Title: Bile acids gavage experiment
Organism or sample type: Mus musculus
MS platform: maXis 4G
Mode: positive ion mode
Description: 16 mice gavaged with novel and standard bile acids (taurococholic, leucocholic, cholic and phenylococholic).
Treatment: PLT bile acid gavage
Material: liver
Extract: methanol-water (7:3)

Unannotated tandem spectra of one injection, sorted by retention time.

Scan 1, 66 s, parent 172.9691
Very strong (> 60 %) at m/z 84.9651 156.9624.
Strong (25–60 %) at m/z 116.9402 134.9439 138.9508 152.9541 172.9725.
Medium (5–25 %) at m/z 81.0415 100.9956 102.9511 115.0563 119.0429 135.9819 143.9851 147.0033.

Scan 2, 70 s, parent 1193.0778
Very strong (> 60 %) at m/z 943.9890.
Medium (5–25 %) at m/z 272.0765 273.0695 275.2004 944.9982 1031.1345 1057.7050.
Weak (≤ 5 %) at m/z 900.3104.

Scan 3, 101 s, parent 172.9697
Very strong (> 60 %) at m/z 84.9657.
Strong (25–60 %) at m/z 97.9638 122.0265 138.9525 142.9898 152.9560 156.9638 170.9671 172.9681.
Medium (5–25 %) at m/z 88.9617 124.9791 127.9450 128.9895 133.9847 134.9258 154.9467.

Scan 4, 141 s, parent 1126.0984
Very strong (> 60 %) at m/z 205.0983.
Strong (25–60 %) at m/z 188.0719.
Medium (5–25 %) at m/z 189.0787 206.0998 922.0125 923.0099.
Weak (≤ 5 %) at m/z 135.0099 147.0712 203.0569 227.0820 674.0157 873.9388 938.4332 943.9773 1059.2938.

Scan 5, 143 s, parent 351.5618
Very strong (> 60 %) at m/z 181.0607.
Strong (25–60 %) at m/z 84.0503 211.0726 257.0764 349.0573.
Medium (5–25 %) at m/z 110.0744 129.1039 130.0557 136.0641 136.9313 142.0560 142.0871 144.0800 183.0389 187.0416 190.9647 191.0185 194.1022 204.0192 205.0288 210.0491 215.0424 233.0432 243.1158 259.0805 262.9794 267.0308 271.0928 274.0853 283.0922 284.0163 293.1011 301.1056 302.0293 317.0807 331.0453.

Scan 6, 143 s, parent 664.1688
Very strong (> 60 %) at m/z 437.1513 566.1901.
Strong (25–60 %) at m/z 293.0997 567.1935.
Medium (5–25 %) at m/z 177.0325 184.0977 231.0398 259.1077 261.1263 294.1005 306.0738 335.0842 357.0851 438.1483 439.1450 491.1651 503.1689 535.1262 548.1749 568.1933 589.1425 622.0239 664.1739.
Weak (≤ 5 %) at m/z 147.0561 181.0602 209.0042 254.0623 288.0677 295.0959 325.0987 380.1285 419.1432 420.1382 536.1330 549.1905 566.1060.

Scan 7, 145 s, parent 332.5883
Very strong (> 60 %) at m/z 130.0543 261.1259.
Strong (25–60 %) at m/z 84.0505 142.0902 177.0349 243.0404 291.0841 292.0869.
Medium (5–25 %) at m/z 84.0862 99.0604 101.0169 124.0779 129.1019 131.0500 132.0496 142.0497 149.0812 155.0513 157.1138 159.0577 168.0681 169.1333 183.1159 184.0996 187.1090 204.0423 213.0774 213.1232 216.0505 227.1275 231.0426 244.0474 257.0855 259.1109 262.1307 293.0849.

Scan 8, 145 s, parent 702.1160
Very strong (> 60 %) at m/z 702.1189.
Strong (25–60 %) at m/z 447.0341.
Medium (5–25 %) at m/z 429.0183 431.0161 437.1547 448.0343 573.0699 604.1450 684.0998 685.1015.
Weak (≤ 5 %) at m/z 126.0581 136.0694 142.0945 195.1142 261.1288 297.1143 344.0216 349.0540 362.0307 415.0509 437.1312 449.0376 475.0962 513.1022 529.1022 535.1282 574.0558 575.0690 576.1341 613.1108 627.1011 638.3343 644.0135 650.3064 684.7141 686.1552.

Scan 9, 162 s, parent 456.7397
Very strong (> 60 %) at m/z 129.1022 412.1684 412.8569.
Strong (25–60 %) at m/z 110.0651 116.0779 120.0844 125.0680 127.0868 130.0921 139.0092 146.0326 147.0844 162.0230 162.0551 179.1194 189.0892 192.0145 192.0712 193.0967 217.1237 221.0644 221.1009 227.0990 228.1002 229.1591 240.1401 244.0605 263.1522 267.1336 325.1962 357.1635 382.4569 382.9378 394.1406 448.2003 450.2366.

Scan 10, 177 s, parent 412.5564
Very strong (> 60 %) at m/z 136.0640.
Medium (5–25 %) at m/z 107.0528 110.0756 120.0833 129.1047 130.0867 137.0646 150.0587 169.0866 169.1019 170.0647 186.0948 187.1064 203.0992 211.1498 212.1060 213.1402 220.1110 226.1185 226.1564 243.0964 243.1395 297.1942 310.9127 335.0633 336.1988 342.1619 354.1177 359.0099 359.0664 365.3671 370.8786 379.0177 391.6519 397.0121 410.2030.

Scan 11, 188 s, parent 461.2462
Very strong (> 60 %) at m/z 461.2496.
Medium (5–25 %) at m/z 85.0356 86.1015 110.0557 110.0772 116.0701 121.0858 136.0725 141.1137 148.0781 156.0786 158.0971 169.0834 173.0533 173.1069 174.0596 175.1225 179.0485 180.1053 185.0944 197.1298 215.0302 235.0982 245.1001 271.1743 312.1494 315.8452 331.9418 339.0066 353.1646 359.0593 370.8797 373.0772 388.8871 391.0897 433.1115.

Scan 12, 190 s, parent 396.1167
Very strong (> 60 %) at m/z 113.0766 129.1044 159.0743 279.0853 341.0624 377.9037.
Strong (25–60 %) at m/z 94.0664 107.0520 136.0701 142.0696 157.1073 161.0747 175.1194 183.1485 185.1297 193.0385 215.1335 230.1384 235.1400 238.1462 239.0822 241.0764 243.0947 244.0849 270.1775 271.1777 294.9688 309.9572 313.1805 324.1839 349.0804 356.1163 359.0663 359.9037 362.1430 363.7115.

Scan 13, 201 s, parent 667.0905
Very strong (> 60 %) at m/z 316.1141.
Strong (25–60 %) at m/z 227.0648 245.0806 288.1167 387.1494.
Medium (5–25 %) at m/z 84.0484 88.0416 101.0747 102.0564 129.1049 130.0552 135.0068 143.1203 144.0651 148.0603 159.0747 171.1178 187.0713 189.0875 201.1186 213.0807 215.1050 217.0820 242.1517 258.1143 286.0984 286.1326 304.1123 317.1159 328.2095 341.0903 341.1826 369.1330 578.3458 595.7744 622.0274.

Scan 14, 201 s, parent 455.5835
Very strong (> 60 %) at m/z 129.1058.
Strong (25–60 %) at m/z 84.0865 102.0584 104.0568 120.0844 173.0946 213.0894 226.1226 240.1341.
Medium (5–25 %) at m/z 86.1033 130.0535 130.1068 146.0609 173.1190 184.1075 185.0921 197.1285 201.0898 209.0940 210.1018 215.1394 216.1344 219.0800 227.0907 228.0695 243.1376 244.1267 244.1668 247.0704 258.1766 307.1479 328.9591 337.1496 388.2849 414.2032 415.1669.

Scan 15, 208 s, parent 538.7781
Very strong (> 60 %) at m/z 129.1049.
Strong (25–60 %) at m/z 147.1163.
Medium (5–25 %) at m/z 84.0865 86.0983 97.0340 102.0569 104.0594 120.0840 130.1065 156.1247 173.0649 184.1084 185.0951 195.0866 195.1113 197.1349 199.1127 209.0983 211.1452 213.1234 215.1422 216.1334 226.1191 240.1374 241.1389 244.1279 260.1935 262.1516 344.1350 360.1483 374.1780 391.1891 415.1527 446.8678 464.8810 480.4836.

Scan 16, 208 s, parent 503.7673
Very strong (> 60 %) at m/z 136.0786.
Medium (5–25 %) at m/z 86.1011 97.0339 110.0775 116.0732 120.0831 137.0591 137.0783 145.0453 147.1204 155.0814 171.1131 182.0803 191.1038 195.1120 201.1252 237.1257 244.1308 254.2061 256.1355 261.1241 268.1373 334.1761 344.1660 347.2075 359.1715 370.9138 375.2301 376.6839 382.2116 409.2352 430.0096 462.8380 468.2422 499.2607 501.3116.

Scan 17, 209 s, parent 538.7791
Very strong (> 60 %) at m/z 129.1054.
Strong (25–60 %) at m/z 147.1154.
Medium (5–25 %) at m/z 84.0854 86.1030 102.0610 104.0573 110.0774 120.0844 130.0533 130.0896 136.0754 185.0918 198.1217 201.0854 209.0910 213.0867 215.1405 216.1353 225.1360 226.1203 227.1198 230.0799 240.1337 243.1277 244.1298 260.1925 332.1353 344.1337 344.2384 353.1713 368.4544 373.1782 446.8624 452.2025 475.3257 498.5021.

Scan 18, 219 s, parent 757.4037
Very strong (> 60 %) at m/z 284.1622 383.2281.
Strong (25–60 %) at m/z 243.1323 285.1629.
Medium (5–25 %) at m/z 120.0856 127.0874 133.0598 173.0968 185.0942 186.0730 211.1594 213.0864 213.1608 226.1246 227.0640 238.0737 244.0933 256.1649 257.1661 286.1745 311.1361 313.1850 345.1415 355.2336 358.2216 375.1815 383.1870 384.2296 448.6683 475.2554 496.3139 497.3121 562.9506 578.0707 616.7337 727.2989.

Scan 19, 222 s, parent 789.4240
Very strong (> 60 %) at m/z 789.4279.
Medium (5–25 %) at m/z 110.0781 116.0745 157.0589 159.0900 169.1360 171.1086 175.1254 187.0712 195.1191 209.1128 221.1354 288.1409 292.0492 300.1609 340.1403 346.1772 347.0362 358.1693 439.0858 455.2240 494.2072 526.7636 569.7513 573.7507 577.1576 591.3350 596.7261 601.7553 624.3495 672.3361 690.7881 694.1531 749.7624 773.8277 782.6680.

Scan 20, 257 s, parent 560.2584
Very strong (> 60 %) at m/z 560.2599.
Medium (5–25 %) at m/z 87.0310 102.0502 108.0047 114.0924 125.0486 129.1012 161.0926 185.1703 186.0946 209.1279 216.0934 219.1249 231.1161 240.1358 242.0097 242.1217 284.1212 301.1157 344.3521 354.8963 384.7154 396.1798 406.1081 406.7865 425.1991 482.2765 522.2253 524.2597 536.2336 553.2520 558.2452.

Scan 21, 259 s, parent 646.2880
Very strong (> 60 %) at m/z 554.2456.
Strong (25–60 %) at m/z 333.0627 555.2458 572.2460.
Medium (5–25 %) at m/z 101.0707 104.0586 110.0622 126.0302 149.0780 152.0912 158.0937 159.0814 177.0969 200.1353 201.1302 209.1368 211.1455 223.1598 227.0554 240.1299 285.1148 315.1843 334.0675 384.1639 428.4285 455.8060 522.2167 536.2365 554.1797 554.3718 556.2444 560.2541 564.2464 573.2528 604.3077 644.0256.

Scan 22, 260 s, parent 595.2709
Very strong (> 60 %) at m/z 554.2419.
Strong (25–60 %) at m/z 555.2498 572.2543.
Medium (5–25 %) at m/z 536.2280 554.1858 556.2501 573.2573.
Weak (≤ 5 %) at m/z 145.0662 154.9522 159.0654 169.1009 202.1244 203.9971 249.1410 256.1383 301.1212 335.2055 342.1438 358.1525 368.6501 371.1468 410.9627 416.1169 427.7006 463.1835 518.2169 536.7308 537.2343 544.2173 548.2756 553.2453 557.2504 558.2319 574.2630 575.2570 579.7086.

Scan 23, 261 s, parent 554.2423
Very strong (> 60 %) at m/z 554.2438.
Strong (25–60 %) at m/z 536.2325.
Medium (5–25 %) at m/z 518.2241 537.2395 538.2313.
Weak (≤ 5 %) at m/z 120.0861 126.0234 148.0049 151.1265 172.0708 213.0895 274.1094 280.0814 355.2641 388.9078 395.2551 425.0525 428.2467 466.2230 495.2551 500.2112 501.1915 501.2278 502.2166 510.7623 518.1725 519.2357 520.2211 520.2692 534.2176 539.2339 540.2213 541.8245 545.2418 546.2472 552.2328.

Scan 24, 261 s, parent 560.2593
Very strong (> 60 %) at m/z 560.2594.
Medium (5–25 %) at m/z 148.0026 558.2347.
Weak (≤ 5 %) at m/z 86.1010 105.0717 135.0082 149.1331 150.0047 157.0978 197.1177 199.0622 207.0938 223.1433 228.0971 234.0584 256.1786 263.1310 337.2595 393.2148 413.4469 419.1516 476.2266 488.1990 516.1723 518.2115 522.2175 534.2054 538.2365 544.2241 554.2433 557.2469.

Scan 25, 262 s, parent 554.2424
Very strong (> 60 %) at m/z 554.2428.
Strong (25–60 %) at m/z 536.2324.
Medium (5–25 %) at m/z 518.2250 537.2357.
Weak (≤ 5 %) at m/z 101.0787 110.0744 112.0880 120.0859 148.0087 162.1168 171.1195 178.1231 247.9763 284.0485 341.2052 364.6729 390.2087 394.9964 408.7947 413.2518 416.3207 488.2057 490.5138 500.2175 501.2296 502.2636 518.3965 519.2234 520.2300 520.2720 535.2127 538.2252 540.2308 545.1968 545.7443 552.2271.

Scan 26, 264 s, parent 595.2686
Very strong (> 60 %) at m/z 554.2421.
Strong (25–60 %) at m/z 555.2514 572.2543.
Medium (5–25 %) at m/z 120.0783 129.1088 536.2278 552.2297 554.1236 558.2380 573.2517.
Weak (≤ 5 %) at m/z 114.1085 145.0986 221.1263 246.9834 267.1049 269.1365 337.2526 349.1865 368.1701 383.2295 397.8972 420.8040 424.9855 451.2623 473.0805 502.9477 518.2229 553.2333 556.2444 557.2579 570.2394 574.2585.

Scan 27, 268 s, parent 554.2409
Very strong (> 60 %) at m/z 554.2440.
Strong (25–60 %) at m/z 536.2353.
Medium (5–25 %) at m/z 104.0581 183.1358 211.1529 342.8516 461.1529 500.2293 518.2390 534.2220 537.2311 538.2294 552.2302.
Weak (≤ 5 %) at m/z 129.0686 145.1006 153.1060 189.0178 189.1626 214.1203 214.9685 227.1259 232.8808 251.1299 274.9528 294.3470 316.0551 338.1382 352.8616 399.2551 402.0389 408.9708 494.2226 501.2232 525.6857 535.2312 549.4495.

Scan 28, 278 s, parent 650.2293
Very strong (> 60 %) at m/z 554.2411.
Strong (25–60 %) at m/z 555.2476.
Medium (5–25 %) at m/z 556.2385 572.2443 573.2563.
Weak (≤ 5 %) at m/z 93.0487 101.1135 102.0630 111.0770 116.0363 120.0836 157.0645 157.1362 175.0333 179.1164 185.1633 192.9545 199.1186 221.0581 229.1554 243.0771 251.1510 261.1480 269.1631 292.2146 313.1391 322.2189 390.8224 407.8392 413.2573 435.1248 501.2117 560.2535 574.2411 579.1962 583.2089.

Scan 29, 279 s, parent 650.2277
Very strong (> 60 %) at m/z 554.2445.
Strong (25–60 %) at m/z 555.2485.
Medium (5–25 %) at m/z 556.2465 572.2570.
Weak (≤ 5 %) at m/z 129.1020 171.1177 205.1045 215.1405 443.5362 465.7509 536.2449 549.7399 554.1667 555.1675 558.2476 573.2546 574.2546.

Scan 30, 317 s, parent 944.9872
Very strong (> 60 %) at m/z 944.9977.
Strong (25–60 %) at m/z 120.0838 235.1095.
Medium (5–25 %) at m/z 86.0979 104.0569 106.0504 116.0729 136.0769 159.0754 159.0947 162.0920 186.0803 190.0838 204.0836 207.1154 213.1620 229.1496 247.1053 279.1690 286.1927 301.1572 341.2158 386.2195 388.2670 430.2240 486.1155 544.2894 592.8489 600.2736 608.8071 609.3153 659.3558 773.8394 788.4251 792.8650 828.4594.

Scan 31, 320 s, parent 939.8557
Very strong (> 60 %) at m/z 86.1019 120.0855 136.0800 159.0934.
Strong (25–60 %) at m/z 101.0759 120.9945 171.1190 183.1528 207.1104 229.0807 229.1192 273.1264 287.1366 317.1441 366.1140 406.1786 421.1692 462.2282 487.2063 498.2693 527.8010 560.2430 600.2324 600.3293 609.3376 647.7640 657.3729 662.3791 675.2686 690.3506 699.4037 707.1076 735.8706 771.8165 787.4662 921.9877.

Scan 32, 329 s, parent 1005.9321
Very strong (> 60 %) at m/z 943.9932.
Strong (25–60 %) at m/z 944.9915.
Medium (5–25 %) at m/z 101.0770 104.0558 120.0842 130.0504 159.0903 186.0847 227.1839 273.1172 274.1256 386.2042 585.2839 608.3139 655.8669 657.8983 665.1597 701.7576 709.5446 751.6027 756.1352 756.3915 780.6744 780.8978 786.6444 786.8403 797.1517 808.2014 809.4279 809.9346 841.1995 844.9587 845.0308 849.6941 936.3175 945.9924.

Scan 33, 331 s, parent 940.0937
Very strong (> 60 %) at m/z 120.0827 201.1241 438.2308.
Strong (25–60 %) at m/z 127.0570 136.0665 158.0847 162.0957 173.0572 184.1510 187.1110 191.1138 200.1541 207.1093 215.1345 217.0787 226.0810 242.1876 244.0831 279.1871 331.1673 358.2070 385.2198 450.2440 473.2841 534.2607 558.8283 571.3867 584.2983 618.8204 697.7310 708.9923 732.7625 753.8764 816.6624 881.5106.

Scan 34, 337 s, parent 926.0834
Very strong (> 60 %) at m/z 922.0093.
Strong (25–60 %) at m/z 923.0193.
Medium (5–25 %) at m/z 120.0800 207.1144 219.0779 221.1375 263.1058 272.1229 293.1199 344.1959 393.2303 544.2600 747.3497 789.9805 922.9561 924.0140.
Weak (≤ 5 %) at m/z 122.0862 150.9673 171.0810 235.1064 256.1290 279.1711 369.2081 758.1589 868.9032.

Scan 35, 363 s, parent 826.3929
Very strong (> 60 %) at m/z 580.3082.
Strong (25–60 %) at m/z 350.1445 361.2692 562.2850 581.3022.
Medium (5–25 %) at m/z 122.0578 129.1025 133.1121 136.0709 147.1203 152.0686 175.0379 188.0920 206.1012 207.1055 221.1875 240.1337 261.1621 269.2302 294.0689 362.2765 430.1041 437.1947 502.2855 563.2909 581.2407 582.3001 610.3029 628.3216 631.2675 664.3231 664.3552 719.4506 772.3843 790.3727 808.3665.

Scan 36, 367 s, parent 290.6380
Very strong (> 60 %) at m/z 184.0744.
Strong (25–60 %) at m/z 104.1121 216.9776.
Medium (5–25 %) at m/z 86.1025 91.0610 93.0739 98.9863 125.0033 136.9347 149.0161 162.9499 167.0259 172.9535 180.9567 181.0232 185.0798 190.9642 192.9547 198.9681 210.9682 228.9774 240.0986 246.9917 254.9906 258.0388.
Weak (≤ 5 %) at m/z 105.0748 112.9938 117.0731 131.0907 154.9428 163.0174 166.0657 201.0438 217.9836 244.0205 276.1198.

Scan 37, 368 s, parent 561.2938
Very strong (> 60 %) at m/z 505.2292.
Strong (25–60 %) at m/z 104.1104.
Medium (5–25 %) at m/z 86.1040 506.2301.
Weak (≤ 5 %) at m/z 105.1136 106.1165 107.0880 109.1059 145.1033 146.9814 184.0748 240.1072 288.1784 291.1311 294.8985 359.2544 380.4568 400.1931 445.2975 461.2014 467.1843 477.1520 495.1774 497.2082 524.2657 524.3115 540.2510 558.3157.

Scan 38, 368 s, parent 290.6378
Very strong (> 60 %) at m/z 184.0764.
Strong (25–60 %) at m/z 104.1108 216.9770.
Medium (5–25 %) at m/z 86.1005 104.0944 105.1160 112.9929 117.0774 125.0025 131.0124 133.1056 136.9360 138.9163 149.0175 158.0014 166.0685 167.0267 172.9475 180.9545 186.9767 190.9626 192.9603 198.9707 201.0418 210.9233 210.9706 228.9783 231.1404 234.9931 235.1413 240.0914 244.0267 246.9892 254.9849 258.0412 272.9012.

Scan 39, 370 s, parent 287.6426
Very strong (> 60 %) at m/z 184.0758.
Strong (25–60 %) at m/z 104.1118 216.9793.
Medium (5–25 %) at m/z 86.1063 88.0447 95.0848 112.9959 121.1043 125.0019 133.0067 149.0161 154.9418 162.8474 162.9503 163.0179 167.0239 180.9580 185.0733 190.9649 195.9536 205.0419 208.0088 209.1527 209.9132 214.9639 226.0226 228.9424 228.9775 236.9336 240.0983 244.0234 246.1001 252.9588 263.7421 263.9055 276.0410.

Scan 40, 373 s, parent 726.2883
Very strong (> 60 %) at m/z 503.1856.
Strong (25–60 %) at m/z 504.1865 521.1916.
Medium (5–25 %) at m/z 149.0987 337.2681 366.9618 505.1935 606.2480 681.2237.
Weak (≤ 5 %) at m/z 149.0083 206.0224 223.1045 245.2230 261.0324 261.1167 306.0098 441.1541 448.1655 479.6810 510.1562 514.5809 542.4836 562.2415 637.2639.
